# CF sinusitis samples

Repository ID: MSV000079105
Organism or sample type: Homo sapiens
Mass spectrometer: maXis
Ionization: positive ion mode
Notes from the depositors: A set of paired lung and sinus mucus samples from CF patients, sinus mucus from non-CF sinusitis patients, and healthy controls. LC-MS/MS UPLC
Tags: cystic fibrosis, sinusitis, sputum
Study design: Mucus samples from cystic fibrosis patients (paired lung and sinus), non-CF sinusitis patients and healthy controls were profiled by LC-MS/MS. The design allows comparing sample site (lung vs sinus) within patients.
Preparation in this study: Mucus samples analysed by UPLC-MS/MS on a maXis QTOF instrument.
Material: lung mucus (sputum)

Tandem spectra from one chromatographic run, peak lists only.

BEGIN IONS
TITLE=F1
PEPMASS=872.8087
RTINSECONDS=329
187.1425 443
226.1268 443
306.1585 999
463.2522 443
575.3562 436
591.2853 450
673.2269 500
729.1730 478
738.9001 415
778.6532 415
END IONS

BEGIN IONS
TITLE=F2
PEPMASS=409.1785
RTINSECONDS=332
223.0934 200
296.9211 222
302.8885 186
325.8837 194
332.8748 211
352.8809 214
355.8673 200
368.8815 272
370.8866 383
409.1797 999
END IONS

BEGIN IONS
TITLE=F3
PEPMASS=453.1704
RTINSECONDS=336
119.0875 999
173.0145 779
209.0372 469
221.9860 463
240.9682 579
277.0788 554
292.9018 445
319.0965 414
366.9161 548
453.1643 835
END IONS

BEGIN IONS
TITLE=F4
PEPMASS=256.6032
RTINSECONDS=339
98.9766 485
105.0298 216
107.0875 370
119.0867 339
133.0625 247
135.0821 999
140.9861 257
158.9261 385
169.0505 282
172.0629 195
END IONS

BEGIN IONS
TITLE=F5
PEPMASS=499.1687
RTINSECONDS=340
124.9952 190
152.9897 205
185.0158 190
233.0489 343
259.0660 248
277.0736 245
437.1974 999
438.2021 259
453.1656 194
471.1660 221
END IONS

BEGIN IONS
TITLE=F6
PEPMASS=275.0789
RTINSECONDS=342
107.0841 999
110.9714 800
135.0794 698
189.9106 506
212.9404 500
214.9194 903
216.9415 527
218.9381 575
260.9134 766
268.9272 500
END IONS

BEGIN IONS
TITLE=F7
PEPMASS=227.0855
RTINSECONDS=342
97.9887 606
107.0876 734
119.9603 785
126.9899 675
134.9400 888
143.9980 845
173.9319 606
184.9529 615
191.9467 999
201.8871 623
END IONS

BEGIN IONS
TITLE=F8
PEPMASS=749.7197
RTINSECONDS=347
119.0530 386
249.1650 999
437.1974 477
555.5139 484
606.6962 462
629.3005 553
635.3911 484
653.7778 394
739.4196 431
747.4507 394
END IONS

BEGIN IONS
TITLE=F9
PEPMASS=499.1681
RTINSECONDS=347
251.0587 999
269.0654 819
275.0575 990
307.0911 729
337.0973 720
341.3869 576
437.1941 999
447.0058 639
455.9070 594
489.1839 558
END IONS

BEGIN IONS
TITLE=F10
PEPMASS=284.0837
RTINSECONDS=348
204.9070 514
226.9055 757
237.9337 514
244.9149 585
252.0277 549
260.9273 849
260.9581 542
262.9308 999
272.0531 528
280.9483 535
END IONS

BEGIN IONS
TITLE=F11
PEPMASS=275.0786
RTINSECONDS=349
107.0892 999
135.0819 897
143.0387 408
149.0536 392
192.9422 372
194.9389 530
224.1112 367
225.8904 428
229.9465 413
248.9441 622
END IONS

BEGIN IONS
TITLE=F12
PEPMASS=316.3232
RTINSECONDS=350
121.0176 831
122.0972 603
152.9535 702
156.0490 662
194.9100 999
250.9389 653
258.9177 643
260.8997 623
282.0703 821
292.8167 633
END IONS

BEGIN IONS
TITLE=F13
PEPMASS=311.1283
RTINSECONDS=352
117.9978 999
135.0802 530
136.0079 690
206.8975 619
210.9064 575
237.0658 539
241.9259 548
251.9267 557
258.8857 548
264.9191 557
END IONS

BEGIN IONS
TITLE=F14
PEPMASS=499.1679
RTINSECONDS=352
124.9897 681
233.0503 999
307.0850 990
365.0868 681
411.1721 690
437.1982 742
438.1946 752
453.1569 769
471.1754 681
474.7485 707
END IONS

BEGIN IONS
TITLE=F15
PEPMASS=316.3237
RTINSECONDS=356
102.0912 287
106.0878 317
178.0639 242
180.9516 246
193.9249 253
198.9568 253
239.9364 268
267.9164 224
292.9120 224
316.3222 999
END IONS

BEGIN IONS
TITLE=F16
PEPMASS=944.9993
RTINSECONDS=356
107.9647 931
302.0735 745
528.2885 795
654.7094 999
752.7597 779
793.1648 829
820.6617 728
862.6277 846
866.6364 728
872.5639 711
END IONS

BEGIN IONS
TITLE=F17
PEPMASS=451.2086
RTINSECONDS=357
115.0888 331
261.8980 320
267.9197 403
308.2829 364
347.1511 326
370.8976 480
393.8639 386
404.2762 392
419.8413 337
451.2127 999
END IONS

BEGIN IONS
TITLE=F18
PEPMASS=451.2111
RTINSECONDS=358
175.0387 151
238.9017 151
280.9884 151
287.1030 153
323.2269 151
324.3299 158
351.2122 171
354.8993 153
391.3716 153
451.2117 999
END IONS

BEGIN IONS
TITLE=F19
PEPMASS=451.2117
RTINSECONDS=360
239.1325 663
259.9595 563
277.0059 545
318.8658 618
359.2520 563
366.8687 699
370.8774 999
387.8519 590
400.0257 572
429.3471 627
END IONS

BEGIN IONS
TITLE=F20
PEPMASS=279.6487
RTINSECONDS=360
124.9970 767
146.0583 445
163.1437 464
184.0725 786
193.9470 477
214.0053 419
228.9788 999
233.9444 445
261.0710 419
270.9218 464
END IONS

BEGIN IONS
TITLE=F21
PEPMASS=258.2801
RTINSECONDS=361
136.9293 332
185.9111 277
200.9294 178
216.9304 401
218.9396 326
234.9429 186
236.9504 433
252.9520 244
254.9576 204
256.3009 999
END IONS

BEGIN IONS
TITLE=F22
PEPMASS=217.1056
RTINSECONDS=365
101.9464 586
107.0485 605
122.9519 999
124.9817 742
127.0101 495
134.9447 532
136.9286 486
137.9669 559
198.9400 559
212.9267 586
END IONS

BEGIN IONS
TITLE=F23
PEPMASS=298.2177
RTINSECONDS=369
158.9276 956
159.0696 999
172.0750 811
176.9343 922
183.9139 640
186.0957 734
186.9289 802
198.9035 751
248.9472 675
259.8921 649
END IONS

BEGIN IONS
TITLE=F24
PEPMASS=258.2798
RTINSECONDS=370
134.9493 354
174.0159 402
194.9156 344
198.9187 772
200.9252 724
218.9388 814
234.9428 793
236.9462 999
252.9509 349
253.9556 360
END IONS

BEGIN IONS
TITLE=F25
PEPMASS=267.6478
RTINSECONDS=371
118.9228 341
136.9311 999
172.9543 592
185.0736 322
192.9571 440
197.0190 331
210.9717 317
221.1506 322
221.9207 383
239.9395 455
END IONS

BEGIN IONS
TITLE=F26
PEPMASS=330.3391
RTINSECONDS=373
107.0855 335
212.9209 358
213.9385 460
228.8885 363
267.0148 318
267.9217 465
290.9024 613
300.0293 386
312.3221 324
330.3355 999
END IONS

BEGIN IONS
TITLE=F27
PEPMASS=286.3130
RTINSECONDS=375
112.9959 999
162.9404 936
180.9597 771
184.0738 784
185.0763 835
186.9356 797
196.9436 784
217.8864 771
222.0275 898
224.9044 809
END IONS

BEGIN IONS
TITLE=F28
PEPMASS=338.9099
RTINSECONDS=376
155.1428 999
240.1029 928
242.9186 776
248.9397 846
274.8923 776
276.0826 964
294.1190 787
296.9143 928
315.0003 799
331.1394 811
END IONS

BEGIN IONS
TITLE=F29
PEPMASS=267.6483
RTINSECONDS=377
104.1078 999
112.9923 441
124.9995 392
131.0043 500
131.0407 353
136.9341 421
184.0754 641
192.9588 358
208.9149 387
227.0255 348
END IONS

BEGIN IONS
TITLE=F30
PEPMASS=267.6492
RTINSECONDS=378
104.1096 999
124.9964 491
125.0094 539
154.9396 579
163.0116 491
184.0741 714
202.9347 507
230.9375 571
257.1051 539
258.9657 571
END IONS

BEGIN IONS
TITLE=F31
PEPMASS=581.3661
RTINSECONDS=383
211.0316 194
240.2664 198
360.8744 187
434.8658 229
446.8838 219
477.3669 212
479.8225 205
495.2994 187
496.7843 198
581.3717 999
END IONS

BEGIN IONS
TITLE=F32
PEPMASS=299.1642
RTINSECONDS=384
138.9458 377
139.0044 436
180.9623 335
186.2233 377
198.9147 563
210.9709 425
212.9227 999
248.9347 351
260.9198 377
272.0859 324
END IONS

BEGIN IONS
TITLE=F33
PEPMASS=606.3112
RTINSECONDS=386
104.1055 823
105.1155 452
313.2614 405
398.8126 432
412.8607 439
428.7534 466
504.2814 419
509.8170 412
528.4578 533
560.3026 999
END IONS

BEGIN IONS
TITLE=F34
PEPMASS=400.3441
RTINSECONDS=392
110.9756 229
124.0201 229
124.1199 219
230.9314 235
232.9482 222
308.9157 268
339.8772 235
358.8922 215
369.8749 235
400.3398 999
END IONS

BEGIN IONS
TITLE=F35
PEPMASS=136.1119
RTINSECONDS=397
115.9680 360
116.9318 755
116.9473 378
120.0815 999
120.9388 225
121.0891 566
121.1556 122
133.9800 122
134.0952 652
136.1103 414
END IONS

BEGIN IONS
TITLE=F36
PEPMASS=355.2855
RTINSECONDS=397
211.1126 462
212.9238 626
230.9435 500
254.9365 492
260.9263 455
282.9333 492
312.9174 999
313.1134 447
321.9008 462
349.8819 559
END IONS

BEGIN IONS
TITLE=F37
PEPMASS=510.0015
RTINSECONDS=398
334.8947 611
340.2993 660
361.8504 495
399.8108 479
410.8412 495
412.3068 644
416.1305 520
460.8710 487
471.8519 520
508.3815 999
END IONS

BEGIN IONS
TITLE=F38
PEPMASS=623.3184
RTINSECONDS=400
203.0536 233
283.0216 999
301.1403 250
341.3108 438
342.3095 413
443.2566 491
461.2664 270
478.8596 270
518.8031 266
623.3151 659
END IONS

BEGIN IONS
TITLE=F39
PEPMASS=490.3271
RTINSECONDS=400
240.9919 454
318.3135 482
336.3278 999
367.1585 426
380.8755 594
384.1685 419
401.1607 419
418.4845 454
419.1837 433
423.8430 517
END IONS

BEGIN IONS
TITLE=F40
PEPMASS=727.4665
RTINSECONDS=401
136.0033 182
348.1233 200
395.8571 185
450.8050 214
503.7864 203
601.8920 200
628.7913 210
651.7134 185
684.2396 193
727.4639 999
END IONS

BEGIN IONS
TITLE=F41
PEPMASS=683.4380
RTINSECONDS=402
261.0323 142
261.0838 131
295.9890 118
496.7976 118
524.7402 133
540.7715 114
571.8671 133
585.0300 129
640.3169 157
683.4369 999
END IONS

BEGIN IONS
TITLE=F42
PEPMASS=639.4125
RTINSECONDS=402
362.3087 157
388.9697 190
447.8351 151
461.4908 206
507.3260 179
531.8487 176
587.2995 149
607.4171 176
628.7464 165
639.4088 999
END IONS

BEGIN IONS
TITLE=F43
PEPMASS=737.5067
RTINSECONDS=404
258.1625 480
395.2871 425
403.7401 417
434.8534 511
493.0121 409
502.8979 409
550.7630 409
734.4546 433
735.5121 409
737.5059 999
END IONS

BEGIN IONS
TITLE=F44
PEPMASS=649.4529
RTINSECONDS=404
192.0586 50
299.1784 59
308.9192 47
341.2986 44
446.8333 45
499.3160 52
531.7798 54
566.6392 54
607.1865 46
649.4554 999
END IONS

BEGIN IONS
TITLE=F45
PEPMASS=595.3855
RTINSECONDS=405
214.0317 109
264.9926 96
324.8965 131
358.3646 125
461.8970 140
462.9969 98
494.8345 131
514.5056 104
526.2925 120
595.3842 999
END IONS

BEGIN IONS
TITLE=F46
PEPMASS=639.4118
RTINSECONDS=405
123.0469 193
158.9613 177
318.1022 170
336.9373 193
338.8946 190
396.2928 190
397.2244 164
461.2642 161
494.8876 164
639.4094 999
END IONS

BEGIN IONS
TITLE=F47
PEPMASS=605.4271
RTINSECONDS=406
184.0759 44
268.0337 51
275.0386 50
332.9708 46
452.8568 56
477.2321 50
510.8375 46
517.8923 56
534.2610 63
605.4281 999
END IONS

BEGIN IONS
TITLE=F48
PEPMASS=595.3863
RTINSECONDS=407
145.9621 206
337.3722 230
384.9686 192
450.8355 199
452.8229 258
479.2516 192
498.7780 220
502.8488 196
539.8278 233
595.3893 999
END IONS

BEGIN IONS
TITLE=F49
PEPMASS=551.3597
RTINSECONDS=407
107.0876 89
124.0800 72
145.0522 104
381.3029 79
421.7683 100
445.8536 101
462.2735 121
485.3093 73
495.1001 75
551.3604 999
END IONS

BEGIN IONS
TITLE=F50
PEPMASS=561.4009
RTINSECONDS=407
271.1511 26
288.9167 27
295.3319 22
308.9052 23
373.2354 23
377.8713 21
461.7559 21
498.8269 20
504.8322 20
561.3995 999
END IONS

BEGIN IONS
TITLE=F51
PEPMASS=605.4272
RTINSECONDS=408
129.0096 142
187.0390 157
336.2582 136
426.5187 134
457.0168 155
501.9789 134
506.9675 139
555.7813 136
563.1436 152
605.4279 999
END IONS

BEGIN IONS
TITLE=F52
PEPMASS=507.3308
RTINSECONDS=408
171.1400 120
282.8630 107
328.8797 109
342.3031 105
404.8806 170
410.8387 189
432.8677 128
452.2513 107
461.2524 114
507.3315 999
END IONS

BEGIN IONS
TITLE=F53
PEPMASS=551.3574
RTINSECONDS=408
95.0132 314
127.0056 276
153.0872 257
249.1105 257
318.8800 319
341.9792 271
456.7998 281
462.9669 319
466.8074 252
551.3633 999
END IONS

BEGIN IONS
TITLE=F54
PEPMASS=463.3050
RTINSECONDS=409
104.1059 181
120.9651 167
236.9738 193
271.1216 187
300.1362 176
357.8636 196
361.3168 176
396.8516 167
416.3619 164
463.3035 999
END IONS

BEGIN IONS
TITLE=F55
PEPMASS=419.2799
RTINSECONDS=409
191.0395 200
270.8923 230
295.1541 204
331.2154 354
334.8983 204
354.3446 217
358.8583 207
368.8669 224
399.3652 274
419.2799 999
END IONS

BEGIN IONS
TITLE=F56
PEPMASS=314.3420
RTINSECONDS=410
158.9300 380
233.8896 343
235.8752 380
260.9359 374
267.9262 999
269.9209 447
289.9019 392
292.9052 349
296.8990 386
306.9042 368
END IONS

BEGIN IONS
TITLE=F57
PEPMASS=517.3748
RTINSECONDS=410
294.3204 118
315.1204 108
336.8606 110
340.9715 104
351.1786 122
364.8626 149
402.8550 130
442.8205 193
472.8121 132
517.3765 999
END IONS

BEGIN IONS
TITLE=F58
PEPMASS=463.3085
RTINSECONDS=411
201.1271 191
213.1068 185
228.0522 182
306.8867 194
366.9221 197
375.2490 166
379.8663 197
406.8452 238
411.8503 197
463.3089 999
END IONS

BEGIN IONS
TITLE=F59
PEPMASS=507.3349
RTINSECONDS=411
132.1000 674
145.1026 782
320.9018 867
337.3210 650
343.1911 650
382.9135 758
392.8140 698
392.8653 999
396.8595 735
397.8394 650
END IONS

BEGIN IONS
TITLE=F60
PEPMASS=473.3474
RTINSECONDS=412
130.9997 195
203.0595 174
225.1522 154
312.9201 161
314.1108 164
343.6853 136
372.8549 149
403.8441 177
447.8899 138
473.3493 999
END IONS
